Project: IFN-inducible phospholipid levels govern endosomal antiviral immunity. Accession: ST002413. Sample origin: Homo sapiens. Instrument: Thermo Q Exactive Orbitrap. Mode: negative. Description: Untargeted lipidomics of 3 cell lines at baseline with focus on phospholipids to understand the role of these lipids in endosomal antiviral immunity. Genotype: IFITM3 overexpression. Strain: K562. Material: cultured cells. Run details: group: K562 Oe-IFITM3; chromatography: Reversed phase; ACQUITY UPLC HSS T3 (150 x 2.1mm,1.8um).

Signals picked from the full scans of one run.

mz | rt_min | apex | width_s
197.082 | 2.75 | 4.8e3 | 25
159.885 | 2.75 | 4.6e3 | 10
160.976 | 2.76 | 6.1e3 | 4
171.027 | 2.76 | 4.3e3 | 104
285.208 | 2.76 | 4.2e3 | 8
296.163 | 2.76 | 4.2e3 | 11
177.964 | 2.76 | 3.8e3 | 3
174.992 | 2.77 | 2.1e4 | 140
176.960 | 2.77 | 7.0e3 | 51
210.932 | 2.77 | 6.6e3 | 74
305.024 | 2.77 | 5.5e3 | 26
228.161 | 2.78 | 5.1e3 | 13
250.146 | 2.78 | 4.0e3 | 10
299.260 | 2.78 | 3.9e3 | 31
208.940 | 2.79 | 4.1e3 | 2
221.082 | 2.79 | 3.9e3 | 8
459.920 | 2.79 | 3.9e3 | 10
281.897 | 2.79 | 3.8e3 | 11
369.927 | 2.80 | 5.8e3 | 46
287.152 | 2.80 | 5.6e3 | 22
200.904 | 2.80 | 4.9e3 | 24
153.103 | 2.81 | 3.0e4 | 6
191.094 | 2.81 | 1.2e4 | 30
434.187 | 2.81 | 8.5e3 | 3
231.126 | 2.81 | 8.0e3 | 59
165.019 | 2.81 | 6.1e3 | 30
160.051 | 2.81 | 5.6e3 | 43
224.105 | 2.81 | 4.5e3 | 5
249.137 | 2.81 | 4.2e3 | 17
215.094 | 2.82 | 6.5e3 | 33
153.055 | 2.82 | 5.0e3 | 60
167.107 | 2.82 | 4.7e3 | 59
207.125 | 2.82 | 4.5e3 | 8
229.110 | 2.83 | 9.7e3 | 114
171.114 | 2.83 | 4.9e3 | 35
181.947 | 2.83 | 4.4e3 | 37
262.926 | 2.84 | 4.9e3 | 11
201.078 | 2.84 | 4.1e3 | 35
232.110 | 2.84 | 4.0e3 | 15
236.919 | 2.84 | 3.8e3 | 6
355.911 | 2.85 | 5.6e3 | 10
219.000 | 2.85 | 4.1e3 | 3
200.137 | 2.85 | 4.8e3 | 11
384.968 | 2.85 | 4.4e3 | 9
246.126 | 2.85 | 3.8e3 | 9
223.109 | 2.85 | 3.8e3 | 6
255.247 | 2.86 | 5.2e3 | 3
208.940 | 2.86 | 4.7e3 | 5
242.874 | 2.86 | 4.7e3 | 43
364.935 | 2.86 | 4.0e3 | 13
176.970 | 2.87 | 1.7e4 | 194
392.967 | 2.87 | 5.0e3 | 15
243.197 | 2.87 | 4.5e3 | 11
240.909 | 2.89 | 9.3e3 | 70
293.250 | 2.89 | 3.8e3 | 12
298.248 | 2.90 | 4.7e3 | 34
218.094 | 2.90 | 4.0e3 | 13
1480.989 | 2.90 | 3.9e3 | 5
158.072 | 2.91 | 3.9e3 | 9
222.962 | 2.92 | 6.2e3 | 90
217.854 | 2.92 | 4.5e3 | 39
1365.975 | 2.92 | 4.5e3 | 3
185.082 | 2.92 | 1.1e4 | 120
198.078 | 2.92 | 4.4e3 | 13
315.183 | 2.92 | 4.2e3 | 13
171.067 | 2.93 | 1.5e4 | 139
155.107 | 2.93 | 1.4e4 | 7
202.099 | 2.93 | 1.1e4 | 88
250.121 | 2.93 | 8.9e3 | 70
193.110 | 2.93 | 7.6e3 | 74
175.087 | 2.93 | 5.7e3 | 41
283.167 | 2.93 | 4.7e3 | 10
384.178 | 2.93 | 4.2e3 | 19
261.136 | 2.93 | 4.1e3 | 28
228.161 | 2.93 | 4.1e3 | 14
220.914 | 2.93 | 4.1e3 | 15
160.088 | 2.93 | 3.9e3 | 4
256.201 | 2.93 | 3.9e3 | 7
263.152 | 2.95 | 5.2e3 | 5
236.919 | 2.95 | 4.0e3 | 10
205.099 | 2.95 | 3.9e3 | 13
178.966 | 2.96 | 7.7e3 | 28
268.943 | 2.96 | 4.8e3 | 31
270.976 | 2.96 | 4.0e3 | 9
167.071 | 2.97 | 5.8e3 | 91
341.895 | 2.97 | 4.7e3 | 19
195.103 | 2.97 | 4.1e3 | 42
152.046 | 2.97 | 3.8e3 | 12
175.958 | 2.98 | 4.5e3 | 51
193.087 | 2.99 | 4.6e3 | 19
399.981 | 3.01 | 5.5e3 | 33
186.078 | 3.01 | 4.9e3 | 101
271.193 | 3.01 | 4.5e3 | 23
242.185 | 3.01 | 3.9e3 | 8
237.975 | 3.02 | 7.9e3 | 10
184.890 | 3.02 | 4.9e3 | 10
252.136 | 3.02 | 4.4e3 | 12
362.903 | 3.02 | 4.0e3 | 7
262.926 | 3.03 | 4.5e3 | 31
270.209 | 3.04 | 1.3e4 | 4
160.976 | 3.04 | 6.1e3 | 39
178.884 | 3.06 | 4.1e3 | 19
317.891 | 3.06 | 3.9e3 | 14
369.927 | 3.06 | 3.8e3 | 22
165.055 | 3.07 | 4.7e3 | 11
371.950 | 3.07 | 3.8e3 | 13
237.917 | 3.08 | 1.4e4 | 107
209.155 | 3.08 | 3.8e3 | 22
161.935 | 3.09 | 1.1e4 | 98
229.182 | 3.09 | 8.0e3 | 5
356.909 | 3.09 | 6.5e3 | 58
1365.982 | 3.10 | 6.2e3 | 6
185.093 | 3.12 | 4.4e3 | 7
296.979 | 3.14 | 1.9e4 | 3
255.247 | 3.14 | 5.2e3 | 7
230.987 | 3.14 | 4.1e3 | 5
283.168 | 3.15 | 5.5e3 | 12
353.001 | 3.15 | 4.4e3 | 32
231.136 | 3.15 | 4.0e3 | 11
284.163 | 3.15 | 3.9e3 | 6
239.141 | 3.15 | 3.8e3 | 12
188.888 | 3.16 | 4.3e3 | 44
225.114 | 3.16 | 4.1e3 | 9
249.137 | 3.18 | 4.9e3 | 6
291.009 | 3.19 | 4.5e3 | 6
197.082 | 3.19 | 4.3e3 | 14
209.093 | 3.19 | 4.3e3 | 4
177.067 | 3.19 | 4.1e3 | 8
184.062 | 3.19 | 3.8e3 | 7
254.960 | 3.19 | 3.8e3 | 4
308.163 | 3.19 | 3.8e3 | 8
293.177 | 3.20 | 2.3e4 | 4
236.105 | 3.20 | 8.7e3 | 9
221.155 | 3.20 | 5.3e3 | 6
237.975 | 3.23 | 8.0e3 | 5
187.889 | 3.23 | 4.0e3 | 76
392.967 | 3.23 | 3.9e3 | 19
243.136 | 3.23 | 3.8e3 | 8
237.187 | 3.25 | 4.0e3 | 5
222.879 | 3.26 | 5.4e3 | 115
188.010 | 3.26 | 5.4e3 | 92
250.146 | 3.26 | 5.3e3 | 29
342.893 | 3.26 | 5.3e3 | 12
1365.977 | 3.26 | 4.2e3 | 12
185.093 | 3.26 | 4.0e3 | 8
213.125 | 3.26 | 3.9e3 | 4
203.991 | 3.27 | 1.1e4 | 169
378.951 | 3.27 | 6.1e3 | 18
207.012 | 3.27 | 4.0e3 | 10
183.067 | 3.27 | 3.9e3 | 12
265.218 | 3.27 | 3.9e3 | 6
249.084 | 3.28 | 5.2e3 | 5
209.823 | 3.28 | 3.8e3 | 25
255.247 | 3.29 | 5.8e3 | 11
379.949 | 3.29 | 5.6e3 | 38
157.061 | 3.29 | 4.7e3 | 98
160.051 | 3.29 | 4.4e3 | 6
452.956 | 3.29 | 3.8e3 | 11
190.888 | 3.30 | 6.1e3 | 108
186.122 | 3.31 | 4.0e3 | 52
159.885 | 3.31 | 3.8e3 | 25
206.981 | 3.32 | 5.2e3 | 109
376.918 | 3.32 | 4.3e3 | 22
168.066 | 3.32 | 3.8e3 | 24
171.077 | 3.33 | 4.2e3 | 16
237.975 | 3.34 | 5.6e3 | 6
204.941 | 3.34 | 5.4e3 | 37
453.954 | 3.34 | 4.8e3 | 11
214.852 | 3.34 | 4.3e3 | 10
268.943 | 3.34 | 4.0e3 | 8
192.959 | 3.36 | 3.9e3 | 18
467.969 | 3.37 | 3.8e3 | 6
255.247 | 3.38 | 6.2e3 | 8
364.935 | 3.38 | 4.1e3 | 26
164.071 | 3.38 | 3.9e3 | 40
194.883 | 3.38 | 3.8e3 | 6
222.956 | 3.39 | 2.1e4 | 243
341.895 | 3.39 | 4.5e3 | 47
294.915 | 3.39 | 4.1e3 | 14
205.160 | 3.40 | 4.5e3 | 115
342.893 | 3.42 | 5.4e3 | 14
237.975 | 3.43 | 7.8e3 | 3
394.978 | 3.44 | 1.5e4 | 2
384.178 | 3.44 | 4.7e3 | 14
283.168 | 3.44 | 3.8e3 | 3
239.068 | 3.45 | 1.2e4 | 33
351.204 | 3.45 | 8.4e3 | 4
398.984 | 3.46 | 6.1e3 | 32
217.076 | 3.46 | 3.9e3 | 20
253.146 | 3.46 | 4.6e3 | 100
161.083 | 3.46 | 3.9e3 | 11
355.911 | 3.47 | 5.7e3 | 25
1265.984 | 3.47 | 5.4e3 | 13
235.121 | 3.47 | 4.1e3 | 9
185.093 | 3.47 | 3.9e3 | 21
155.874 | 3.47 | 3.8e3 | 8
271.193 | 3.48 | 4.7e3 | 46
484.157 | 3.48 | 4.3e3 | 31
296.901 | 3.48 | 3.9e3 | 10
220.914 | 3.49 | 4.7e3 | 24
